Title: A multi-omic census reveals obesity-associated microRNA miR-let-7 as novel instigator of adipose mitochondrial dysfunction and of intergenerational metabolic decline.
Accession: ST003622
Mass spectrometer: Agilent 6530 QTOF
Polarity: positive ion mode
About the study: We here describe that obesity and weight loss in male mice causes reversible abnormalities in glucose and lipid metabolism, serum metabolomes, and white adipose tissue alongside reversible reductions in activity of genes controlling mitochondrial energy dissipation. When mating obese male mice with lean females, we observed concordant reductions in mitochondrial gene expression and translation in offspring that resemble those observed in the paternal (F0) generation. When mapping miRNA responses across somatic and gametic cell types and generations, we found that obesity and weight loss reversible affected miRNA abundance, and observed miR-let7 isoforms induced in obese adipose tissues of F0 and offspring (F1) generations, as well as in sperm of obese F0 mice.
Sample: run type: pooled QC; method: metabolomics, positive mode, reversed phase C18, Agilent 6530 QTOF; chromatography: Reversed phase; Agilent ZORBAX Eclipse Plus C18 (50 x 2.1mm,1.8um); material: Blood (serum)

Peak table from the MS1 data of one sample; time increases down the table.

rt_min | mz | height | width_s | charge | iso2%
9.30 | 130.159 | 9.7e3 | 71 | 1 | -
9.33 | 471.279 | 2.0e3 | 15 | - | -
9.34 | 227.125 | 4.9e3 | 73 | - | -
9.36 | 64.081 | 3.0e3 | 81 | - | -
9.36 | 352.338 | 1.9e3 | 37 | - | -
9.37 | 186.980 | 1.7e3 | 14 | - | -
9.37 | 915.417 | 2.2e3 | 33 | - | -
9.37 | 446.888 | 1.8e3 | 37 | - | -
9.37 | 426.315 | 1.7e3 | 14 | - | -
9.40 | 501.165 | 3.4e3 | 62 | 1 | -
9.40 | 1013.670 | 3.1e3 | 38 | 1 | -
9.42 | 458.277 | 5.6e3 | 40 | 1 | -
9.45 | 178.122 | 2.9e3 | 36 | - | -
9.47 | 306.895 | 2.8e3 | 5 | - | -
9.51 | 184.986 | 2.2e5 | 11 | 1 | 39
9.51 | 143.959 | 7.2e4 | 11 | - | -
9.51 | 99.969 | 4.5e4 | 11 | - | -
9.51 | 140.995 | 2.4e4 | 11 | - | -
9.51 | 98.962 | 1.9e4 | 11 | - | -
9.51 | 457.273 | 1.9e4 | 34 | - | -
9.51 | 101.965 | 1.7e4 | 11 | - | -
9.51 | 188.979 | 1.1e4 | 11 | - | -
9.51 | 142.990 | 9.6e3 | 8 | - | -
9.51 | 100.958 | 8.2e3 | 11 | - | -
9.51 | 279.150 | 7.7e3 | 11 | - | -
9.51 | 280.149 | 3.0e3 | 11 | - | -
9.51 | 521.244 | 2.2e3 | 15 | - | -
9.51 | 346.133 | 2.1e3 | 11 | - | -
9.51 | 86.948 | 2.1e3 | 11 | - | -
9.51 | 284.910 | 2.1e3 | 13 | - | -
9.51 | 102.960 | 1.9e3 | 11 | - | -
9.51 | 114.957 | 1.8e3 | 8 | - | -
9.55 | 90.508 | 9.8e4 | 13 | - | -
9.55 | 100.076 | 9.6e4 | 81 | - | -
9.55 | 91.505 | 4.0e4 | 13 | - | -
9.55 | 69.995 | 1.3e4 | 12 | - | -
9.55 | 291.889 | 1.0e4 | 9 | - | -
9.55 | 111.020 | 9.4e3 | 12 | - | -
9.55 | 91.008 | 8.6e3 | 12 | - | -
9.55 | 293.885 | 7.5e3 | 9 | - | -
9.55 | 223.989 | 7.1e3 | 21 | - | -
9.55 | 124.964 | 5.8e3 | 13 | - | -
9.55 | 92.504 | 5.5e3 | 13 | - | -
9.55 | 92.006 | 5.3e3 | 13 | - | -
9.55 | 70.992 | 5.0e3 | 13 | - | -
9.55 | 60.046 | 4.3e3 | 85 | - | -
9.55 | 85.942 | 3.2e3 | 13 | - | -
9.59 | 151.035 | 6.2e3 | 9 | - | -
9.59 | 112.017 | 3.9e3 | 13 | - | -
9.63 | 125.986 | 5.4e4 | 9 | - | -
9.63 | 167.013 | 2.5e4 | 9 | 1 | -
9.63 | 81.521 | 2.2e4 | 9 | - | -
9.63 | 61.008 | 1.9e4 | 12 | - | -
9.63 | 271.916 | 1.3e4 | 12 | - | -
9.63 | 84.960 | 1.2e4 | 9 | - | -
9.63 | 140.962 | 8.8e3 | 12 | - | -
9.63 | 230.890 | 7.8e3 | 9 | - | -
9.63 | 255.942 | 4.8e3 | 9 | - | -
9.63 | 89.009 | 3.9e3 | 21 | - | -
9.63 | 82.023 | 2.6e3 | 21 | - | -
9.63 | 248.863 | 2.0e3 | 12 | - | -
9.67 | 133.971 | 3.6e3 | 12 | - | -
9.70 | 141.959 | 1.7e5 | 20 | 1 | -
9.70 | 182.985 | 1.0e5 | 20 | - | -
9.70 | 287.889 | 3.3e4 | 14 | 1 | -
9.70 | 97.969 | 2.8e4 | 20 | - | -
9.70 | 68.994 | 1.2e4 | 20 | - | -
9.70 | 139.963 | 1.1e4 | 17 | - | -
9.70 | 246.862 | 1.1e4 | 14 | - | -
9.70 | 328.916 | 5.1e3 | 14 | - | -
9.70 | 56.943 | 4.1e3 | 22 | - | -
9.70 | 286.896 | 2.7e3 | 23 | - | -
9.70 | 129.015 | 2.0e3 | 12 | - | -
9.70 | 318.792 | 1.9e3 | 17 | - | -
9.70 | 295.886 | 1.7e3 | 21 | - | -
9.74 | 131.930 | 1.3e4 | 9 | - | -
9.74 | 133.927 | 4.8e3 | 9 | - | -
9.74 | 277.862 | 4.5e3 | 14 | - | -
9.74 | 90.903 | 2.1e3 | 7 | - | -
9.74 | 279.860 | 2.1e3 | 12 | - | -
9.78 | 199.979 | 1.3e4 | 7 | - | -
9.78 | 88.510 | 7.5e3 | 18 | - | -
9.78 | 258.886 | 4.4e3 | 13 | - | -
9.78 | 282.909 | 2.9e3 | 14 | - | -
9.78 | 95.962 | 2.4e3 | 14 | - | -
9.78 | 67.935 | 1.9e3 | 22 | - | -
9.78 | 173.958 | 1.8e3 | 9 | - | -
